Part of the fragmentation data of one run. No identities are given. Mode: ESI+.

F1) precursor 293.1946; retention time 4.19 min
144.050 16
189.081 22
193.080 12
193.130 15
194.090 22
202.133 20
207.137 12
211.128 13
212.097 88
222.055 18
230.108 100
239.108 16
248.121 28
249.125 23

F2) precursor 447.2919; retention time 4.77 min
126.032 14
145.049 11
158.075 14
179.186 12
192.111 15
193.102 11
219.954 11
227.179 11
283.070 11
291.041 14
309.918 14
341.162 12
445.220 11
447.292 100

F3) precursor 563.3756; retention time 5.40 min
87.053 14
104.115 12
131.007 15
153.106 11
189.027 12
203.139 12
208.130 10
228.201 12
296.893 10
302.962 11
338.004 14
344.828 12
434.725 11
563.375 100

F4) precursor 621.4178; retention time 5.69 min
105.064 13
183.114 14
184.080 13
187.160 17
231.245 13
294.992 12
347.010 12
356.018 14
477.999 12
482.189 12
488.350 14
584.369 14
608.201 15
621.418 100

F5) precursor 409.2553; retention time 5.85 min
118.077 7
119.088 7
120.079 8
149.036 9
179.985 8
184.071 10
190.124 8
219.150 8
223.143 8
287.195 7
295.193 8
344.124 8
350.202 7
409.255 100

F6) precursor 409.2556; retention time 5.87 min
79.063 5
81.046 7
90.064 6
110.077 5
110.984 7
121.070 6
121.107 7
133.104 11
153.135 6
217.136 5
221.913 6
335.210 6
351.188 6
409.256 100

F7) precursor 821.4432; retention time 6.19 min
127.043 11
136.084 12
235.096 12
247.242 12
323.176 13
359.220 13
394.382 11
401.205 16
407.240 15
437.191 100
437.291 15
439.197 12
453.167 16
534.179 12

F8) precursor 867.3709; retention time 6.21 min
105.078 3
226.221 4
236.082 3
324.700 3
338.849 3
392.454 4
437.189 9
453.167 100
453.864 4
454.171 41
455.172 13
456.168 5
501.220 3
650.949 3

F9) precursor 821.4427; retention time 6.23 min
104.111 6
173.098 5
175.107 6
242.997 5
407.243 11
437.193 100
437.260 7
438.194 41
439.191 5
453.154 17
453.229 6
476.234 5
819.125 6
819.568 6

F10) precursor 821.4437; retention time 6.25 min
304.032 7
313.125 9
364.890 7
405.228 7
407.243 20
408.243 12
433.272 7
437.193 100
438.197 25
439.202 14
453.180 15
454.754 7
458.266 7
723.177 7

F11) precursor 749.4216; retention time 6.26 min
119.088 6
136.079 7
166.127 11
199.937 7
269.142 8
344.345 7
393.262 8
407.242 10
437.193 100
438.198 23
439.204 15
608.043 7
612.124 8
709.038 7

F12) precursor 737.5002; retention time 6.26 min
119.095 12
184.078 12
207.117 14
328.184 13
339.076 12
370.160 12
379.156 13
421.254 13
437.193 49
438.201 13
471.186 15
575.145 12
605.893 15
737.498 100

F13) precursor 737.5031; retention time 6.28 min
110.080 8
141.093 9
152.944 7
194.197 6
213.046 8
365.103 7
369.205 8
401.875 7
407.239 13
411.955 7
437.198 7
511.104 7
653.030 7
737.504 100

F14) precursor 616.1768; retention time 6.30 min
104.117 8
160.080 7
293.042 7
344.075 8
353.076 8
358.121 7
511.216 7
557.165 15
557.221 16
558.164 10
559.149 7
559.184 10
614.180 8
616.177 100

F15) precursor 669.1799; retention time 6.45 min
281.140 11
308.230 12
315.087 9
316.154 9
357.212 8
364.219 10
373.158 9
374.160 9
440.056 9
489.026 11
614.182 15
616.176 100
617.188 23
618.197 16

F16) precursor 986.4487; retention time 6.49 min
461.211 11
464.183 11
573.054 12
614.177 15
616.177 100
616.819 11
617.177 66
617.362 10
618.174 33
628.685 9
656.151 15
674.121 12
677.143 10
983.574 10

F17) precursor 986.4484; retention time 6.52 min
104.113 7
184.083 7
257.157 6
327.817 7
520.333 6
543.333 6
616.175 100
617.179 55
617.287 6
618.178 12
621.439 6
632.794 6
657.192 8
675.133 8

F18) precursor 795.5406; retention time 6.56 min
86.106 17
117.097 14
184.078 25
423.206 13
446.227 15
454.169 14
525.276 14
539.254 15
565.116 15
590.306 14
616.173 38
658.119 14
780.434 15
795.546 100

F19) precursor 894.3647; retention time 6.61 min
104.113 3
184.076 17
185.080 3
293.073 3
374.241 3
521.338 3
524.275 5
590.321 5
614.183 11
615.183 6
616.176 100
617.178 47
618.179 8
619.210 3

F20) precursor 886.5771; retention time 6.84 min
104.113 12
184.076 30
449.496 6
459.246 10
460.246 12
496.337 14
518.238 6
518.320 100
519.323 37
520.325 7
521.322 8
616.172 11
617.182 9
633.409 6

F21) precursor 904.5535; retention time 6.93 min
184.077 100
185.080 18
324.131 8
391.249 10
480.313 9
496.350 9
518.318 10
616.182 13
791.492 8
867.512 10
884.511 10
888.549 8
902.532 21
904.546 10

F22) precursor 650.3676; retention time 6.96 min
93.081 6
184.077 100
185.077 15
186.999 6
240.109 6
269.103 5
287.110 6
295.244 5
317.211 6
339.287 9
407.195 6
421.249 6
467.138 6
647.165 6

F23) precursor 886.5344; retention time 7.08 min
146.073 11
184.077 100
184.106 20
186.076 11
431.271 12
443.309 12
451.495 11
496.338 11
544.385 14
616.174 11
870.541 14
871.516 16
884.515 26
886.539 21

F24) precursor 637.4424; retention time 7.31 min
155.021 8
163.034 9
184.078 100
315.059 7
317.208 43
319.151 7
340.332 8
341.215 7
341.306 17
343.221 14
344.233 15
349.240 9
509.138 7
635.395 7

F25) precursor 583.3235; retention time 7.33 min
85.111 13
96.094 12
98.990 12
135.065 12
155.015 100
184.076 36
214.173 13
217.108 22
227.140 13
243.035 14
341.305 26
342.309 12
403.246 14
565.291 12

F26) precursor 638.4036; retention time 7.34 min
102.966 8
184.078 100
185.080 25
197.103 8
239.109 8
315.186 7
343.233 10
349.235 9
350.239 8
463.335 14
502.329 8
519.280 8
636.383 11
638.402 8

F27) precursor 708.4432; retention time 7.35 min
104.117 6
182.182 5
184.076 100
185.079 13
251.118 5
341.306 6
349.232 14
478.328 4
496.331 4
497.347 6
658.401 13
659.396 5
660.431 7
708.443 5

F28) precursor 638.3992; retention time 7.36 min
81.041 13
97.071 8
97.112 9
184.077 100
185.083 10
211.124 9
315.197 11
317.210 10
343.221 11
453.333 13
463.345 9
497.338 9
583.288 9
638.399 11

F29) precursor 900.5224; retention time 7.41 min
104.113 8
125.006 11
184.076 100
185.082 9
306.286 8
482.319 8
496.347 11
537.400 8
632.383 8
880.499 9
880.659 8
882.499 14
884.529 8
900.516 30

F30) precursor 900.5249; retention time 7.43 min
157.104 7
165.014 9
184.079 100
281.204 8
410.194 8
420.166 8
482.312 8
524.374 9
546.353 7
717.478 9
882.506 10
897.525 10
898.504 18
900.528 19

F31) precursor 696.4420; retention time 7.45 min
84.886 7
124.939 7
157.133 9
184.077 100
185.081 15
341.298 14
349.240 10
380.249 9
478.324 9
536.368 7
560.226 7
631.115 7
660.423 6
664.404 6

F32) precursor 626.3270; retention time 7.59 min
91.063 11
109.107 17
175.064 13
184.077 38
301.171 12
331.225 14
341.305 28
342.306 15
347.219 18
354.303 22
441.318 100
442.320 18
483.327 22
528.214 11

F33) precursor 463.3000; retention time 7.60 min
98.994 20
127.020 18
127.043 21
139.082 23
184.078 41
224.124 18
225.107 21
245.227 19
291.085 23
301.072 19
337.270 32
372.224 20
443.284 23
463.300 100

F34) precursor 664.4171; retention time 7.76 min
125.009 6
135.086 4
184.077 100
185.075 6
186.078 5
293.209 6
366.302 4
366.339 4
477.353 6
483.369 5
521.344 5
620.205 5
646.395 6
661.434 6

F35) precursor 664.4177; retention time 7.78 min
86.105 13
184.026 5
184.077 100
185.080 20
237.115 5
238.154 5
253.049 5
279.067 5
321.236 9
322.241 6
366.293 16
367.370 5
374.933 5
421.286 5

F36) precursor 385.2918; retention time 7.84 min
93.129 4
149.135 3
151.159 4
153.059 5
203.179 4
211.080 4
217.162 4
227.110 4
249.225 4
305.316 4
324.326 34
325.328 10
383.223 4
385.292 100

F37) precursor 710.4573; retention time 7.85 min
113.067 11
149.067 10
155.017 10
183.079 10
184.076 100
340.307 10
372.217 10
374.233 10
401.261 10
483.756 10
660.428 18
674.322 11
707.489 14
708.490 10

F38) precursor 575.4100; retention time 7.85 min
184.086 16
208.090 14
209.092 12
215.108 14
239.164 12
255.147 12
283.220 12
297.243 22
305.205 30
341.742 13
373.964 12
488.068 12
573.434 12
575.414 100

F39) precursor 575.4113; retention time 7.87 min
171.121 12
184.077 13
251.200 12
297.236 20
301.211 12
305.208 46
317.243 12
439.330 23
471.337 15
506.358 13
572.312 13
573.348 36
573.454 15
575.412 100

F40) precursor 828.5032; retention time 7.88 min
121.103 7
157.112 8
184.076 100
185.083 17
186.103 7
496.333 7
503.381 7
506.356 7
571.423 7
772.474 11
812.536 9
814.560 7
826.516 8
828.514 9

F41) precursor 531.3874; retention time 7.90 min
89.015 9
138.071 11
143.018 9
176.034 10
220.147 11
256.161 10
284.265 10
300.167 10
321.346 10
459.208 10
474.294 10
482.372 12
529.348 15
531.387 100

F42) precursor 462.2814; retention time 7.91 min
150.133 17
151.140 22
163.111 17
168.105 17
181.130 57
208.134 43
209.143 21
228.139 22
290.135 49
293.185 17
350.156 30
377.246 17
403.260 24
462.279 100

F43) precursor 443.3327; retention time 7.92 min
121.077 10
148.062 7
150.135 8
153.057 6
159.081 6
165.119 8
180.955 8
184.077 15
185.131 7
205.093 7
207.065 8
343.221 7
439.113 7
443.332 100

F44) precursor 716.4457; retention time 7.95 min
103.037 9
104.114 7
119.095 7
138.153 7
163.948 7
184.077 100
185.076 14
192.196 7
277.223 8
341.306 7
449.373 7
545.521 7
621.285 7
716.454 11

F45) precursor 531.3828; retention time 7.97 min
105.080 24
143.019 32
157.129 18
161.030 46
175.083 16
180.899 15
204.141 15
231.103 16
235.139 23
237.131 17
238.136 15
290.206 21
329.223 22
531.387 100

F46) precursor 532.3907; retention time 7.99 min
46.050 36
89.019 33
108.093 94
132.129 33
139.120 30
143.020 98
144.026 66
175.140 46
184.075 54
233.190 35
329.211 56
341.307 30
419.229 34
532.386 100

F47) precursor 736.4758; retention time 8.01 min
133.070 5
184.078 100
185.079 7
215.128 4
291.245 4
333.243 5
377.274 4
425.220 11
426.217 5
478.316 4
644.393 4
686.436 21
687.439 9
688.437 7

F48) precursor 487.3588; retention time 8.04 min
135.012 5
142.977 6
156.077 5
156.979 5
187.143 6
194.139 5
194.998 5
207.174 5
264.131 12
270.040 5
301.162 4
337.207 5
376.170 5
487.357 100

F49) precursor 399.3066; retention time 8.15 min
81.039 10
96.063 9
109.114 8
120.086 8
141.136 8
189.024 8
199.083 9
200.122 8
212.078 8
245.116 11
296.299 10
362.797 8
397.233 20
399.306 100

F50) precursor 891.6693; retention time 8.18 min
184.076 77
184.107 10
185.082 20
211.115 9
357.223 15
427.318 9
536.285 10
537.393 100
538.397 49
833.453 15
872.570 14
887.543 11
888.565 22
889.554 9

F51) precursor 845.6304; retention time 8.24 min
184.077 100
185.079 9
264.267 6
331.227 26
341.299 7
342.309 6
537.393 70
537.475 7
538.396 28
539.406 12
793.513 6
826.532 7
829.549 10
830.569 8

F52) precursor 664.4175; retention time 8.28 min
184.077 100
184.104 7
185.078 21
186.080 6
272.125 4
331.221 6
332.228 4
350.235 5
353.178 11
355.282 7
398.161 5
481.387 11
662.383 13
664.420 9

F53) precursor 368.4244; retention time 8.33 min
83.097 11
91.061 12
118.978 13
131.010 10
136.114 11
144.178 11
153.096 13
156.176 10
161.017 10
184.186 11
321.239 10
324.324 80
325.329 19
368.428 100

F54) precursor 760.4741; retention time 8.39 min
58.992 9
86.104 8
164.114 9
177.088 10
184.078 100
185.078 17
301.163 9
326.211 9
407.233 9
433.227 9
447.279 10
577.508 9
744.519 10
760.483 10

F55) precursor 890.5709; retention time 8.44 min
184.078 100
184.817 13
308.094 14
377.307 14
377.358 12
378.335 17
426.340 13
537.391 18
538.400 20
539.387 16
549.336 13
854.566 22
870.525 15
890.568 21

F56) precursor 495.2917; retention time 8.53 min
139.081 25
167.074 64
168.078 23
183.066 34
185.083 100
186.085 19
267.088 14
280.164 16
323.148 16
324.149 20
403.218 15
435.267 31
436.273 15
495.286 93

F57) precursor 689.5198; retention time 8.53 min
184.076 29
239.242 30
313.275 39
353.265 100
354.268 75
355.271 73
356.275 37
359.247 72
359.744 33
360.244 26
360.742 20
361.266 24
479.250 21
481.238 20

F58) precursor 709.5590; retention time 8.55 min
117.097 7
184.008 6
184.078 18
284.108 6
291.209 7
321.153 6
353.106 6
353.265 100
354.271 18
369.274 6
379.282 89
380.282 26
381.285 8
707.468 6

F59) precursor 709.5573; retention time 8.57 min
117.097 8
184.076 29
186.086 8
341.195 8
351.244 9
353.267 100
354.268 35
355.286 11
378.289 16
379.281 91
379.338 10
380.286 21
413.239 8
707.397 10

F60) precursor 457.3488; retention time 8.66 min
87.940 5
141.966 5
147.062 5
153.096 5
175.146 5
183.073 5
194.081 6
208.136 6
219.135 6
269.074 5
309.026 5
336.103 5
357.008 5
457.350 100

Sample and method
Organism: Mus musculus
Mass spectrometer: maXis
Health: healthy
Genotype: specific pathogen free
Method: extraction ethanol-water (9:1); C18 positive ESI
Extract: ethanol-water (9:1)
Sex: female
Project: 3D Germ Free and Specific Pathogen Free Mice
